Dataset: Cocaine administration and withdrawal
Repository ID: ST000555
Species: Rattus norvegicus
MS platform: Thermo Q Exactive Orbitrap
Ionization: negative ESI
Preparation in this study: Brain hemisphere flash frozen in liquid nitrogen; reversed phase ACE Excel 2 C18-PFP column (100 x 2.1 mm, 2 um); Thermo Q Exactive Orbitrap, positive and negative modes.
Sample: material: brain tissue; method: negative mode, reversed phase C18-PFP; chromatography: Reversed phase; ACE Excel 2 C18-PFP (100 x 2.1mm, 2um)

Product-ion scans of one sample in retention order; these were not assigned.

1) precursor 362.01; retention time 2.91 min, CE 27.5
197.98 : 5 | 199.12 : 9 | 200.11 : 21 | 270.06 : 16 | 271.08 : 54 | 271.97 : 100 | 302.08 : 5 | 312.88 : 33 | 314.07 : 55

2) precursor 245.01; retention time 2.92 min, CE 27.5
201.16 : 100

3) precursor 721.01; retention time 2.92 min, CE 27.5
269.97 : 24 | 312.06 : 9 | 360.02 : 100

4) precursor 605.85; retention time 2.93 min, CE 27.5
198.04 : 13 | 270.00 : 17 | 312.09 : 7 | 360.05 : 100

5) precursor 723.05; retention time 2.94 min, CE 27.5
270.01 : 23 | 271.02 : 9 | 311.98 : 9 | 313.06 : 5 | 360.12 : 100 | 361.09 : 46 | 362.12 : 6

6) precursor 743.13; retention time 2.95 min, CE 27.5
270.06 : 6 | 292.08 : 7 | 360.13 : 6 | 491.10 : 9 | 563.18 : 15 | 581.05 : 61 | 582.10 : 8 | 653.04 : 100 | 654.08 : 10

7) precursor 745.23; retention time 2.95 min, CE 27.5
269.92 : 5 | 384.05 : 9 | 456.09 : 6 | 486.12 : 8 | 493.14 : 7 | 546.09 : 6 | 564.32 : 7 | 565.22 : 12 | 581.14 : 8 | 582.07 : 21 |
583.03 : 50 | 653.28 : 11 | 654.06 : 40 | 655.07 : 100

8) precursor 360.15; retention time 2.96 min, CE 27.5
197.98 : 21 | 270.03 : 100 | 300.12 : 4 | 311.96 : 38 | 324.10 : 7 | 341.92 : 6

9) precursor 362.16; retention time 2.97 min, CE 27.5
197.99 : 5 | 199.03 : 7 | 200.00 : 23 | 270.07 : 13 | 271.03 : 47 | 272.01 : 100 | 302.04 : 5 | 313.08 : 20 | 314.13 : 44 | 325.10 : 4 |
326.16 : 8 | 343.06 : 5 | 344.10 : 7

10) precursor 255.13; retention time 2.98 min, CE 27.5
212.05 : 32 | 240.05 : 100 | 241.12 : 17 | 255.04 : 12

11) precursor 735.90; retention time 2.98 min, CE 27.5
270.04 : 24 | 312.03 : 8 | 359.97 : 100

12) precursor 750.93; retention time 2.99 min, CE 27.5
255.11 : 37 | 375.11 : 100
